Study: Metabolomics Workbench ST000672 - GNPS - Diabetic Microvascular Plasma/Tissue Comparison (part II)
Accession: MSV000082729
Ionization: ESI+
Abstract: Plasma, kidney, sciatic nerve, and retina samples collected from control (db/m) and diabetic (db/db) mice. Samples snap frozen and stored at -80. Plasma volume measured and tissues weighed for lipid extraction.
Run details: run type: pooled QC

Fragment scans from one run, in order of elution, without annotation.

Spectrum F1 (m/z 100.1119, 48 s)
**above 50% of base peak** 100.114, 55.058, 83.088
**below 10%** 53.043

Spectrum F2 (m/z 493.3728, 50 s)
**above 50% of base peak** 493.366
**10-50%** 102.128
**below 10%** 476.302, 475.375, 184.071, 392.259, 433.295, 307.112, 475.327, 439.354, 394.263, 308.217, 100.110, 475.277, 433.220, 419.241, 59.063, 363.166, 339.263, 323.197, 319.233, 317.251, 88.111, 457.367, 439.326, 101.114

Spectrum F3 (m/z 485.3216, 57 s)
**above 50% of base peak** 485.323, 468.380, 432.358, 450.366, 404.358, 414.347
**10-50%** 403.377
**below 10%** 386.345, 396.335, 467.365, 306.220, 298.245, 368.317, 431.353, 467.328, 318.244, 372.337, 432.303, 422.357, 390.346, 292.236

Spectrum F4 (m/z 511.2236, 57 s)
**above 50% of base peak** 511.222
**10-50%** 393.147, 433.172
**below 10%** 494.391, 119.086, 476.380, 315.096, 493.386, 475.384, 458.383, 440.364, 215.046, 275.071, 494.411, 59.062, 493.404, 91.056, 293.088, 173.138, 476.425, 333.125, 430.376, 255.081, 494.356, 476.361, 476.400, 440.329, 250.177, 494.232, 123.116, 475.360

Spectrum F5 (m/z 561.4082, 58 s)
**above 50% of base peak** 561.407
**10-50%** 543.401
**below 10%** 501.288, 543.326, 559.606, 520.294, 361.240, 397.164, 311.218, 525.298

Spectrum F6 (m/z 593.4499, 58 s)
**above 50% of base peak** 593.458
**10-50%** 535.408, 533.332, 575.368, 533.298, 513.410
**below 10%** 88.116, 575.341, 59.063, 515.335, 557.465, 473.294, 591.454, 515.358, 231.251, 555.357, 576.440, 100.117, 575.414, 496.397

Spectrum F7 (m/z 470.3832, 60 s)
**above 50% of base peak** 389.339, 435.350, 417.336, 453.354
**10-50%** 470.377, 184.073, 185.076, 186.077, 452.309, 416.356, 407.351, 452.368, 104.108
**below 10%** 399.330, 375.314, 233.167, 434.357, 291.268, 124.999, 151.154, 105.112, 279.232, 217.155

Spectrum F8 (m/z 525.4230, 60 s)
**above 50% of base peak** 525.425
**10-50%** 59.063
**below 10%** 465.222, 472.361, 337.205, 508.357, 465.296, 319.185, 507.360, 252.202, 230.245, 393.321, 355.215, 223.189, 490.368, 490.405, 489.290, 465.287, 251.208

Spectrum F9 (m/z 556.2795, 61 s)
**above 50% of base peak** 556.279
**10-50%** 511.224, 521.417, 497.211, 539.438, 393.145
**below 10%** 371.222, 503.409, 485.393, 538.432, 347.293, 433.187, 539.413, 133.087, 457.405, 119.088, 393.163, 131.082, 230.247

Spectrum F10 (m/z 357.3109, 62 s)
**above 50% of base peak** 59.063
**10-50%** 296.952, 88.115
**below 10%** 273.097, 217.157, 185.082, 103.136, 298.962

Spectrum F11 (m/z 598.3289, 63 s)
**above 50% of base peak** 598.331
**10-50%** 88.113, 516.312, 538.217
**below 10%** 477.184, 540.297, 511.226, 542.220, 511.205, 393.145, 457.234, 563.430, 481.238, 477.202, 453.252, 320.250, 167.088, 281.243, 535.314, 435.191, 581.411, 563.453, 535.336, 59.069, 371.237

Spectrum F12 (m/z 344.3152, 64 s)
**above 50% of base peak** 327.077
**10-50%** 327.007, 98.984, 251.002, 174.991
**below 10%** 344.319, 215.024, 327.199, 153.070, 152.062, 233.036

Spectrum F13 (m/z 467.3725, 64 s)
**above 50% of base peak** 467.368, 431.351, 449.359
**10-50%** 413.337, 403.358, 389.348, 347.150, 395.332, 291.233, 337.238, 407.346
**below 10%** 255.207, 317.248, 407.177, 279.230, 301.222, 293.213, 315.254, 273.216, 319.224, 309.234, 432.314, 305.243, 265.145, 189.163, 449.322, 387.322, 333.267

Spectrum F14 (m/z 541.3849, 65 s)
**above 50% of base peak** 541.383
**10-50%** 482.235
**below 10%** 481.231, 488.371, 523.440, 104.108, 524.379, 460.394, 481.278, 523.386, 505.430, 470.370, 523.407

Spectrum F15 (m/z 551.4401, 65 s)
**above 50% of base peak** 59.063, 491.294, 387.254
**10-50%** 431.243, 534.373, 534.262, 355.218, 491.338, 516.368, 429.301, 516.394
**below 10%** 491.319, 491.357, 491.381, 119.047, 266.115, 421.288, 399.182, 355.195, 327.237, 549.674, 534.357, 533.419, 429.326, 419.359, 104.109, 100.110, 362.275

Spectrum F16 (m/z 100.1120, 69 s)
**above 50% of base peak** 55.058, 100.114, 83.088
**below 10%** 53.042

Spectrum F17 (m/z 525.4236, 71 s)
**above 50% of base peak** 525.431
**10-50%** 59.064, 466.266, 447.348, 507.366, 508.369
**below 10%** 482.247, 104.104, 211.103, 184.072, 337.208

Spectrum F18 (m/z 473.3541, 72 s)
**above 50% of base peak** 473.350
**10-50%** 456.373, 392.355, 396.354, 420.362
**below 10%** 402.345, 438.372, 378.352, 247.177, 437.336, 437.358, 456.343, 455.353, 438.321, 419.339, 413.343, 411.319

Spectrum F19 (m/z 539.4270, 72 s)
**above 50% of base peak** 521.420, 539.430, 504.410
**10-50%** 503.405, 455.184, 319.194, 240.097, 504.384, 337.277, 486.416, 522.424, 479.311, 184.074, 407.327, 509.762, 499.221, 485.403, 468.374, 439.196, 522.435, 408.321, 104.112
**below 10%** 502.329, 405.374, 467.377, 486.364, 479.295, 371.187, 391.341, 104.103, 393.305, 359.300, 311.272, 521.370, 494.226, 494.317

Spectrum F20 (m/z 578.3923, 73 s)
**above 50% of base peak** 520.338
**10-50%** 184.073, 578.393
**below 10%** 502.329

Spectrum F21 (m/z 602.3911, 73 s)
**above 50% of base peak** 544.337
**10-50%** 184.073, 602.388
**below 10%** 526.328

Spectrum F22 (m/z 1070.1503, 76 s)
**above 50% of base peak** 1070.141, 558.294
**10-50%** 544.337, 545.343, 542.315, 520.341, 568.342, 810.976
**below 10%** 1061.664, 483.247, 1062.652, 1061.629, 521.341, 1039.702, 543.318, 559.299, 550.342, 1067.228, 526.333, 569.352, 566.323, 184.073, 560.281, 516.304, 1059.572, 526.354, 566.341, 104.106

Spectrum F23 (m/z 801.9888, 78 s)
**above 50% of base peak** 542.319
**10-50%** 520.338, 483.249, 801.981, 543.324
**below 10%** 544.344, 484.248, 545.351, 184.071

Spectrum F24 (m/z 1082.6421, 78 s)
**above 50% of base peak** 1082.640
**10-50%** 542.323, 544.333, 543.324
**below 10%** 566.319, 520.341, 559.302, 483.243, 545.336, 558.285, 823.476, 590.315, 810.972, 822.987, 582.281, 104.107, 1079.662, 521.339

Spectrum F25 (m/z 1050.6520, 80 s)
**above 50% of base peak** 1050.653
**10-50%** 1039.669
**below 10%** 520.340, 542.321, 558.294, 521.338, 1040.672, 582.289, 790.986, 544.341, 502.325, 534.365, 184.072, 791.495, 566.320, 560.304, 543.323, 483.249, 1047.253, 104.108, 1047.626, 972.557

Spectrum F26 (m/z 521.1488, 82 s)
**above 50% of base peak** 184.074, 503.332
**10-50%** 185.077, 104.108
**below 10%** 125.000, 105.111, 86.098, 338.278

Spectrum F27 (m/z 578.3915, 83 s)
**above 50% of base peak** 520.339
**10-50%** 578.390, 184.073
**below 10%** 502.327

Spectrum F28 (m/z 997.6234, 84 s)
**above 50% of base peak** 520.339, 997.627
**10-50%** 496.340
**below 10%** 184.074

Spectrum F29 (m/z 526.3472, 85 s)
**above 50% of base peak** 526.346
**10-50%** 467.273
**below 10%** 423.249, 104.107, 385.275, 508.279, 337.273, 161.021, 343.281

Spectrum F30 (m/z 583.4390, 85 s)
**above 50% of base peak** 496.338
**10-50%** 184.073
**below 10%** 297.120, 583.443, 478.329, 565.378

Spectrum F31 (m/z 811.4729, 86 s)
**above 50% of base peak** 518.315, 496.343, 184.073
**10-50%** 583.275, 542.321, 104.107, 497.351, 544.339, 780.466, 520.347, 455.184, 565.079, 551.307, 534.282, 533.353, 527.322, 519.324, 507.236, 483.256, 459.239, 697.385
**below 10%** 568.362, 459.269, 491.372, 543.321, 519.300, 478.342

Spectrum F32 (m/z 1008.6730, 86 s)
**above 50% of base peak** 1008.678, 542.321
**10-50%** 518.324, 520.339, 496.341
**below 10%** 459.250, 483.253, 568.329, 774.979, 543.325, 184.073, 568.350

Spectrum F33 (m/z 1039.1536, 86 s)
**above 50% of base peak** 1039.154, 518.319
**10-50%** 520.338, 496.338, 543.325, 459.243, 544.332
**below 10%** 542.319, 519.327, 519.305, 184.074, 521.342, 1014.664, 104.108, 534.299, 502.333, 460.243, 1036.284, 483.245, 623.441, 544.359

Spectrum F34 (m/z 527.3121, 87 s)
**above 50% of base peak** 527.315
**10-50%** 59.064, 510.316
**below 10%** 184.074, 455.185, 468.283, 104.108, 502.328, 478.321, 240.101, 467.271, 431.195, 497.779, 161.022, 519.318, 162.946, 292.195, 292.204, 319.188, 286.940, 510.362, 125.000, 260.919, 131.014, 337.276, 86.096, 313.278, 296.061, 219.172, 479.340, 467.301, 455.199, 423.247

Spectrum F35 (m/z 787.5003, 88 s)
**above 50% of base peak** 518.323, 496.338, 673.396, 502.331
**10-50%** 184.073, 313.278, 519.327, 482.744, 455.197, 104.108, 559.287, 540.318, 497.336, 496.357, 240.096, 534.783, 527.322, 509.254, 419.192
**below 10%** 509.345, 478.329, 459.258

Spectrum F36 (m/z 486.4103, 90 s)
**above 50% of base peak** 469.389, 433.369
**10-50%** 415.358, 451.380, 291.230
**below 10%** 405.370, 367.358, 397.346, 391.356, 349.345, 486.414

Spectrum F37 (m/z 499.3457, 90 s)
**above 50% of base peak** 499.348
**10-50%** 184.073, 186.078
**below 10%** 185.077, 481.342, 187.080, 104.109, 496.342, 497.757, 105.112, 125.000, 418.365, 446.366, 86.100

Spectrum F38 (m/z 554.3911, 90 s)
**above 50% of base peak** 496.340
**10-50%** 184.073, 554.391
**below 10%** 478.327

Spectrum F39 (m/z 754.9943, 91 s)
**above 50% of base peak** 518.319, 496.339
**10-50%** 754.992, 459.249, 519.326, 184.075
**below 10%** 497.342, 478.330

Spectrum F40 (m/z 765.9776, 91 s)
**above 50% of base peak** 518.320
**10-50%** 459.247, 765.970
**below 10%** 519.318, 519.337, 313.272
